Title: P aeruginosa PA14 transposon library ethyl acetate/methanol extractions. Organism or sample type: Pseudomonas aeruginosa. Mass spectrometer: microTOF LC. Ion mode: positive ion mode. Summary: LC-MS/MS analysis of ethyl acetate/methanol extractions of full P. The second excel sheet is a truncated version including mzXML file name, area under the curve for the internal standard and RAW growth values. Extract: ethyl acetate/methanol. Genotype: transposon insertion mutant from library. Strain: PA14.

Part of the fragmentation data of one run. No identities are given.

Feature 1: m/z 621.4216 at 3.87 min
strong (>30%): 621.420
medium (5-30%): 83.086 209.128 270.193 314.123 334.985 363.302 377.990 452.212 467.534
weak (<5%): 273.177 289.175 347.299 405.193 409.164 423.185 447.278 606.612 619.415

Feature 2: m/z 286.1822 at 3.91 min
strong (>30%): 158.061 159.069 172.073 184.073 186.062 286.179
medium (5-30%): 84.082 120.039 146.063 155.200 160.073 171.070 175.060 176.065 183.065 185.083 198.097 200.100 212.112 226.121 270.189 284.192

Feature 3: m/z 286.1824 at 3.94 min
strong (>30%): 159.067 175.062 183.068 184.076 198.092 286.181
medium (5-30%): 104.052 117.068 146.055 154.058 160.077 162.053 172.078 177.075 182.088 185.082 188.072 189.078 197.075 226.126 270.184 284.195

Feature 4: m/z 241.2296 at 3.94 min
strong (>30%): 159.069 172.074 184.076 185.085
medium (5-30%): 145.049 160.072 168.081 169.084 173.086 183.070 186.088 198.090
weak (<5%): 85.049 125.034 144.075 146.064 154.045 156.087 162.055 200.102

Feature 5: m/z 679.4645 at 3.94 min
strong (>30%): 679.466
medium (5-30%): 167.076 218.071 276.919 307.270 355.159 357.144 381.219 409.168 422.189 585.342 599.490 626.698 659.902
weak (<5%): 287.012 343.131 411.298

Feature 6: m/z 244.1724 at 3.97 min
strong (>30%): 159.068 244.171
medium (5-30%): 160.071 172.076 173.080 184.076 185.082 242.157
weak (<5%): 130.064 158.058 161.074 186.090

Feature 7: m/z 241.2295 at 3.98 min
strong (>30%): 159.068 172.075
medium (5-30%): 184.076 185.085
weak (<5%): 145.056 158.061 160.074 168.079 169.078 173.080 198.095

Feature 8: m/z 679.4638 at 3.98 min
strong (>30%): 679.457
medium (5-30%): 214.154 241.227 262.113 345.212 387.304 402.171 409.168 515.308 649.984
weak (<5%): 235.118 260.154 286.181 333.983 343.142 357.156 487.099

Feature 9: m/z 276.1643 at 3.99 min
strong (>30%): 159.065 274.182
medium (5-30%): 146.068 149.107 158.064 160.073 163.071 172.075 173.097 174.070 175.062 180.141 186.049 188.083 189.069 190.079 191.059 219.193 258.148 259.145 273.198 276.163

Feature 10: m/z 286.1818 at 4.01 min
strong (>30%): 159.069 160.074 198.091 286.184
medium (5-30%): 146.057 156.081 158.058 161.075 162.052 172.078 175.060 183.070 184.076 186.083 199.108 200.073 201.077 202.091 210.086 212.113 214.117 226.229

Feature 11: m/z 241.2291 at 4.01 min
strong (>30%): 159.070 172.076
medium (5-30%): 83.080 120.039 143.052 144.083 152.055 160.081 162.063 173.084 184.077 185.090 186.051 189.043 198.097
weak (<5%): 113.979 130.065 168.079 198.222 209.073

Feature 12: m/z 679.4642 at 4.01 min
strong (>30%): 679.463
medium (5-30%): 409.175
weak (<5%): 85.073 202.136 339.186 343.126 347.311 354.067 357.132 410.158 513.226 651.577

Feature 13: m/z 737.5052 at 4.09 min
strong (>30%): 737.499
medium (5-30%): 259.879 261.165 297.142 305.117 323.272 327.215 343.131 362.149 409.942 429.951 462.188 565.132 645.263 693.982 735.503

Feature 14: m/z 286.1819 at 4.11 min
strong (>30%): 159.065 162.055 172.074 184.076 198.094 286.182
medium (5-30%): 156.081 158.057 160.069 174.051 175.063 176.069 183.065 185.077 186.073 188.074 196.069 199.104 240.142 240.238 241.148 284.198

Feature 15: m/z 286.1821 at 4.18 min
strong (>30%): 159.069 172.076 175.063 184.076 198.093 286.182
medium (5-30%): 146.060 154.066 158.066 160.075 162.050 171.066 174.055 176.068 183.069 185.082 186.086 188.075 199.095 212.107 240.136 284.201

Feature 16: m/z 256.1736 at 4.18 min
strong (>30%): 159.068 175.060 184.072 186.057 256.171
medium (5-30%): 106.064 145.049 146.061 147.067 158.055 167.071 172.077 173.078 174.052 185.083 187.060 188.072 196.094 198.088 199.095 200.072 201.096

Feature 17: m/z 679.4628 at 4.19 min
strong (>30%): 679.461
medium (5-30%): 165.153 179.099 198.052 211.106 260.163 330.208 333.901 351.194 354.199 357.139 368.153 371.165 384.324 389.175 465.923 501.154 545.308 677.449

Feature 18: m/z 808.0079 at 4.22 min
strong (>30%): 808.010
medium (5-30%): 155.017 164.957 227.932 256.969 270.183 287.185 289.989 292.175 339.939 389.213 395.235 403.950 431.943 451.975 471.939 499.287 543.968 584.001 623.320 655.947 675.992

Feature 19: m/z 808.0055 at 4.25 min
strong (>30%): 543.966 675.981 807.999
medium (5-30%): 102.976 193.992 236.960 274.971 282.141 286.181 288.201 292.157 294.993 319.935 322.848 434.963 452.918 471.292 472.926 499.815 523.342 627.992 655.981

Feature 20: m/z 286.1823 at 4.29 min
strong (>30%): 159.067 198.091 286.180
medium (5-30%): 130.064 146.062 158.063 160.073 162.055 168.080 172.077 175.063 176.074 183.066 184.077 185.082 186.085 188.068 199.095 212.113 227.127 240.140 284.206

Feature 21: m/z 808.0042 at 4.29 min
strong (>30%): 808.001
medium (5-30%): 236.969 247.013 255.959 256.959 260.167 288.190 291.936 292.169 339.939 411.933 431.953 436.945 451.955 543.947 563.959 583.977 655.934 675.972 694.013 737.476 800.151

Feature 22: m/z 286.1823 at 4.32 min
strong (>30%): 159.068 184.076 198.091 286.181
medium (5-30%): 130.065 146.062 158.063 160.075 162.055 172.076 173.080 175.062 176.068 183.067 185.083 186.082 188.069 200.073 212.106 226.120 240.137 284.201

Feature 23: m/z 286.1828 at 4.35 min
strong (>30%): 159.069 172.075 175.063 184.076 198.091 286.181
medium (5-30%): 146.060 156.082 158.060 160.075 162.055 173.084 176.070 183.069 185.082 186.080 188.072 199.097 212.105 214.123 240.137 284.203

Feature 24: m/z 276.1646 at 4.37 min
strong (>30%): 175.062 274.180
medium (5-30%): 158.058 159.067 160.071 162.058 172.075 174.055 176.066 186.090 188.071 273.203
weak (<5%): 146.058 147.064 148.060 173.080 189.082 199.058 256.159 274.000

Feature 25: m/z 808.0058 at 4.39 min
strong (>30%): 808.003
medium (5-30%): 223.136 247.003 267.987 270.195 271.189 272.198 273.198 274.158 276.965 389.000 392.309 411.934 431.946 432.964 471.961 543.957 563.958 635.974 655.965 675.973 676.971

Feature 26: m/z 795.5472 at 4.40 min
strong (>30%): 795.545
medium (5-30%): 327.238 371.156 443.538 458.209 463.162 482.202 659.345 793.529

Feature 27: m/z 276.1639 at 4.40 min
strong (>30%): 274.184
medium (5-30%): 147.069 158.064 159.069 160.071 162.055 175.064 186.094 187.092 188.069 273.205
weak (<5%): 118.071 130.065 146.055 161.069 172.083 173.083 176.067 189.077 243.151

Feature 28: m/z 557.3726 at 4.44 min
strong (>30%): 270.190 272.205 286.184 288.196
medium (5-30%): 121.068 147.080 159.071 168.082 184.072 199.085 260.157 268.165 271.187 273.196 276.167 287.176 289.197 290.196 294.183 339.281 363.169 403.233

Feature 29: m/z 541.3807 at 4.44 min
strong (>30%): 270.186 272.201
medium (5-30%): 271.192 273.204 274.185
weak (<5%): 159.059 175.062 260.162 284.197 518.715

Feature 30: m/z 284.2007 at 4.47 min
strong (>30%): 158.060 159.069 172.075 175.065 184.077 198.091 284.202
medium (5-30%): 146.061 160.075 162.057 170.085 174.057 176.070 183.067 185.083 186.060 188.074 199.096 200.083 212.108 226.120 240.138

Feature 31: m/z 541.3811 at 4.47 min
strong (>30%): 270.186 272.202
medium (5-30%): 271.190 273.205 274.184
weak (<5%): 275.178 286.183 288.202

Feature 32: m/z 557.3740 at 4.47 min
strong (>30%): 270.187 272.201 286.180 288.196 289.199
medium (5-30%): 186.084 198.093 258.146 271.192 273.209 284.201 287.186 298.210
weak (<5%): 143.090 162.065 183.166 187.086 215.089 274.187 279.102 293.212 474.355

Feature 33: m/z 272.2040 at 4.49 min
strong (>30%): 159.069 270.187 272.203
medium (5-30%): 160.072 168.081 172.076 173.082 184.077 185.082 186.090
weak (<5%): 130.065 146.062 147.066 158.061 174.086 175.064 188.074 198.092 199.094

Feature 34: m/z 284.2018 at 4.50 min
strong (>30%): 158.059 159.069 160.075 162.056 172.073 175.062 183.069 184.076 185.082 186.058 198.093 284.200
medium (5-30%): 130.071 146.062 156.081 173.082 174.059 188.069 199.095 212.105 226.121 240.143

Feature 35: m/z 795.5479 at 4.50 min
strong (>30%): 795.544
medium (5-30%): 211.134 288.194 293.124 299.168 357.153 367.213 430.111 443.741 464.151 511.338 527.345 706.411 732.535 793.490

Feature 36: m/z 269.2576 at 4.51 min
strong (>30%): 159.069 172.076 184.077 185.083
medium (5-30%): 160.072 168.081 173.081 186.088 198.091
weak (<5%): 98.985 158.060 170.063 199.096

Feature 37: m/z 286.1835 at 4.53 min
strong (>30%): 159.069 175.063 184.076 198.093 286.182
medium (5-30%): 146.060 156.080 158.060 160.076 162.056 172.076 174.056 176.068 183.069 185.083 186.088 188.072 199.097 212.108 226.124 240.139 284.203

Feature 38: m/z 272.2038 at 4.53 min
strong (>30%): 159.069 270.187 272.203
medium (5-30%): 160.073 168.082 172.077 175.063 184.077 185.083 186.089
weak (<5%): 130.064 146.060 147.067 158.060 169.085 173.082 187.095 188.073 198.092 212.108

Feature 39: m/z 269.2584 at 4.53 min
strong (>30%): 159.068 184.076 185.083
medium (5-30%): 168.081 172.076 186.090 198.090
weak (<5%): 130.066 158.059 160.072 173.085 183.065 199.098 200.107

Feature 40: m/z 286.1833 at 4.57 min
strong (>30%): 159.069 184.075 198.091 284.201 286.181
medium (5-30%): 156.078 158.060 160.075 162.056 172.076 174.057 175.064 176.072 183.068 185.083 186.085 188.072 199.097 212.107 214.123 226.127 240.142

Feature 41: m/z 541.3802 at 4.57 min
strong (>30%): 270.187 272.201
medium (5-30%): 271.189 273.205
weak (<5%): 185.083 269.260

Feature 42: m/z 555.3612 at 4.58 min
strong (>30%): 270.186 272.202 286.180 288.197
medium (5-30%): 172.078 271.189 273.206 284.202 285.202 287.179 289.198
weak (<5%): 110.073 133.048 160.073 171.146 184.078 198.079 219.958 270.089 281.200 330.985 355.160

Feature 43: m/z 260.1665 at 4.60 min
strong (>30%): 175.064 260.165
medium (5-30%): 186.056 188.071 189.073 258.150
weak (<5%): 128.060 132.072 133.048 146.061 147.065 148.073 161.042 172.064 174.055 176.064 200.139 202.088 214.126 215.088 244.156 251.127

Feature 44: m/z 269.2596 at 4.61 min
strong (>30%): 159.068 172.076 184.076 185.083
medium (5-30%): 160.073 168.080 173.082 186.090 198.091
weak (<5%): 130.065 158.057 199.095

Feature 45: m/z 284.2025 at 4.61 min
strong (>30%): 159.067 172.075 175.065 184.077 198.091 284.201
medium (5-30%): 146.062 147.068 156.082 158.062 160.075 162.056 174.056 183.072 185.085 186.058 188.072 200.075 201.079 212.104 226.126 240.141

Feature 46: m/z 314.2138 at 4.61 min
strong (>30%): 159.067 162.060 172.076 175.065 184.076 314.209
medium (5-30%): 142.093 146.060 158.063 160.077 171.079 173.080 176.073 185.086 188.066 196.077 198.095 212.110 216.099 224.111 296.207 312.209

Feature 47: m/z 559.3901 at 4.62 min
strong (>30%): 272.202 288.196
medium (5-30%): 270.186 271.189 273.204 286.182 289.197 296.190 298.222
weak (<5%): 85.026 159.067 181.041 269.219 283.255 285.190 287.196 290.167 292.170 300.194 305.930 308.164 352.151

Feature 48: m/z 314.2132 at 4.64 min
strong (>30%): 172.073 184.075 314.212
medium (5-30%): 130.063 158.061 159.070 160.073 161.075 162.054 175.065 176.067 183.067 185.081 186.087 188.072 196.073 200.100 213.115 216.106 224.108 245.103 296.203

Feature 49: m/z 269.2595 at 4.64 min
strong (>30%): 159.068 172.076 184.077 185.085 186.090
medium (5-30%): 98.986 130.066 145.059 160.073 168.081 173.083 198.092
weak (<5%): 116.970 146.065 155.073 156.083 156.178 158.048 165.924 201.060 201.249 216.099

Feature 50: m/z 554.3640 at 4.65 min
strong (>30%): 288.196
medium (5-30%): 270.186 286.186 289.199 298.215
weak (<5%): 159.067 172.072 186.086 269.258 277.216 300.196 389.063 402.223

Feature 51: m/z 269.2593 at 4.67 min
strong (>30%): 159.067 172.074 184.076 185.082
medium (5-30%): 98.979 141.001 142.063 147.083 157.080 158.192 160.070 168.080 175.076 188.072 198.096 199.094 214.136 226.261 247.214 267.289
weak (<5%): 177.041 241.099

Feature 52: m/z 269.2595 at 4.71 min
strong (>30%): 159.067 184.075 185.081
medium (5-30%): 83.092 84.082 158.200 168.078 169.092 172.079 174.085 175.062 177.041 183.082 186.065 198.088 200.067 267.288

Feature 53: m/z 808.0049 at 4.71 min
strong (>30%): 808.004
medium (5-30%): 136.035 236.969 245.932 246.923 258.955 319.940 320.915 357.940 389.012 394.318 406.259 451.950 471.961 523.939 543.959 583.990 655.962 675.989 693.989 696.147 734.104

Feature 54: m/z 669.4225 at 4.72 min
strong (>30%): 288.201 669.423
medium (5-30%): 109.105 130.058 135.100 171.070 171.129 186.075 196.039 298.221 299.216 300.205 329.062 357.193 381.266 384.212 391.304 392.313 503.245 527.316 564.088 667.456

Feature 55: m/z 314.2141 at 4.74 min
strong (>30%): 159.068 172.077 314.210
medium (5-30%): 158.058 160.073 162.056 174.052 175.063 176.069 183.068 184.074 186.084 188.069 196.076 198.089 199.095 200.105 210.089 212.106 216.102
weak (<5%): 173.080 230.120

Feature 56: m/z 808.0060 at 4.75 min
strong (>30%): 808.003
medium (5-30%): 173.992 175.987 227.028 245.103 272.977 299.918 326.972 359.944 364.262 392.307 431.937 436.292 438.316 523.968 527.318 583.970 629.317 635.955 655.974 675.987 758.270

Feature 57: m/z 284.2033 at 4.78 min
strong (>30%): 175.064 184.076 186.056 188.070 284.202
medium (5-30%): 118.064 146.061 159.067 172.076 174.056 185.083 189.081 199.070 200.070 201.082 202.087
weak (<5%): 125.105 160.081 168.079 187.063 206.107 212.906

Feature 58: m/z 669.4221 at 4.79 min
strong (>30%): 298.217 669.421
medium (5-30%): 97.023 153.142 156.066 185.155 189.139 269.258 276.919 288.196 293.141 296.197 297.208 299.218 333.133 349.167 381.254 394.324 419.225 527.312 565.109 650.845

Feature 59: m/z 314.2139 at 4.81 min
strong (>30%): 159.068 172.077 184.075 314.211
medium (5-30%): 158.061 160.072 162.053 173.078 174.054 175.063 176.071 185.086 186.091 188.073 198.093 199.099 202.083 210.094 296.200 312.211
weak (<5%): 130.065 196.075

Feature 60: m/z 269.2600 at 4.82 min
strong (>30%): 159.073 184.075
medium (5-30%): 168.087 170.080 172.075 173.077 185.090 186.072 189.078 198.080 199.097 205.147 208.180
